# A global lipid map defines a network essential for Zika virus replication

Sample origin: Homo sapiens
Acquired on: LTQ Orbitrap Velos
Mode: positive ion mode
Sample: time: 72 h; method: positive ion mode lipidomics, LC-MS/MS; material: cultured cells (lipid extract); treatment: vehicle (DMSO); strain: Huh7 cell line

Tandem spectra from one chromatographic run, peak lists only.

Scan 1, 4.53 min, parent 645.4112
# mass	int
628.5038	100
627.3959	59
576.0579	26
609.3157	25
587.1171	20
541.2867	18
610.4111	16
629.5295	14
603.2413	12
435.0463	12
584.8690	11
634.0480	10
637.3289	10
529.6621	8
607.2672	8
517.2770	7
606.5538	7
527.0999	7

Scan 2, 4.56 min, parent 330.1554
# mass	int
330.1560	100
186.0584	14
145.1045	8
258.0978	2

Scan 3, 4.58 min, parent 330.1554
# mass	int
186.1166	100
312.3108	85
311.2830	41
313.3137	40
294.0448	35
295.2813	23
145.0476	23
267.1988	17
73.0762	15
268.3217	15
271.1362	11
286.2639	11
121.0659	10
215.1013	10
217.1836	9
252.1440	9
102.1311	9
287.1704	8

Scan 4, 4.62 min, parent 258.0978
# mass	int
240.2406	100
241.1197	10
142.1164	9
170.1422	8
149.0874	3
171.1732	3
217.0404	3
130.0176	3
122.0965	2
69.0875	2
210.1248	2
143.0747	1

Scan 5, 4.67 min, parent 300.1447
# mass	int
282.2564	100
283.0567	16
213.9978	9
153.0296	9
190.0999	8
202.1846	8
264.0522	7
199.1476	6
114.1077	6
277.2366	6
177.2070	6
182.2023	5
106.0061	4
240.2852	4
272.2762	3
144.0831	3
262.0944	3
255.2890	3

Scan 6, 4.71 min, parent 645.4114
# mass	int
628.5675	100
627.5043	55
553.5739	31
587.2339	22
609.1874	21
510.7647	18
610.2220	12
516.8800	8
595.6407	8
460.4111	7
585.4077	7
528.2858	6
625.2642	5
637.0757	5
559.4030	5
513.1618	5
276.2246	4
590.2775	4

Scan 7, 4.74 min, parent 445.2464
# mass	int
445.2441	100
300.1443	31
145.1043	16
301.1485	8
341.0177	6
359.0282	6
385.1800	4
177.1108	4
343.9788	4
350.0761	4
328.2025	3
204.0296	3
207.0531	3
302.9496	3
172.9335	3
185.2151	3
278.1717	3
109.8445	3

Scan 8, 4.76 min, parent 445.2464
# mass	int
429.1402	100
436.7854	43
427.2356	20
428.4183	11
409.2362	9
385.1348	8
433.3274	7
403.2753	6
386.9208	6
435.9009	5
386.2508	4
333.2160	4
404.2056	4
399.3890	4
424.4273	4
215.1505	3
426.2733	3
430.3381	3

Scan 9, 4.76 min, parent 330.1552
# mass	int
330.1560	100
186.0583	15
145.1045	8
258.0978	2

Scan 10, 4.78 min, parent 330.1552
# mass	int
312.2520	100
186.0619	58
311.3176	42
293.8389	22
230.1789	22
270.0294	21
272.9002	19
288.8682	18
258.2662	16
313.2788	14
201.1971	13
302.3385	12
193.8563	11
272.1579	11
187.0587	11
145.1325	10
285.1976	10
229.1474	10

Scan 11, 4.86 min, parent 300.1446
# mass	int
282.2731	100
282.9841	19
273.2097	15
259.0803	10
242.1588	9
217.1921	6
277.2655	6
256.8344	5
268.2627	4
259.8419	4
213.2547	3
169.0707	3
207.1870	3
242.9868	3
271.1830	2
155.9967	1
109.1046	1
185.1078	1

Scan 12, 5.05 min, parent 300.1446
# mass	int
282.3176	100
283.2440	49
256.2057	26
281.3534	24
254.2640	23
131.9731	11
259.0311	11
212.2204	11
106.0557	9
158.1206	7
253.2455	7
273.2989	5
93.0083	5
257.2285	5
258.1026	4
265.3053	3
227.1866	3
99.1275	2
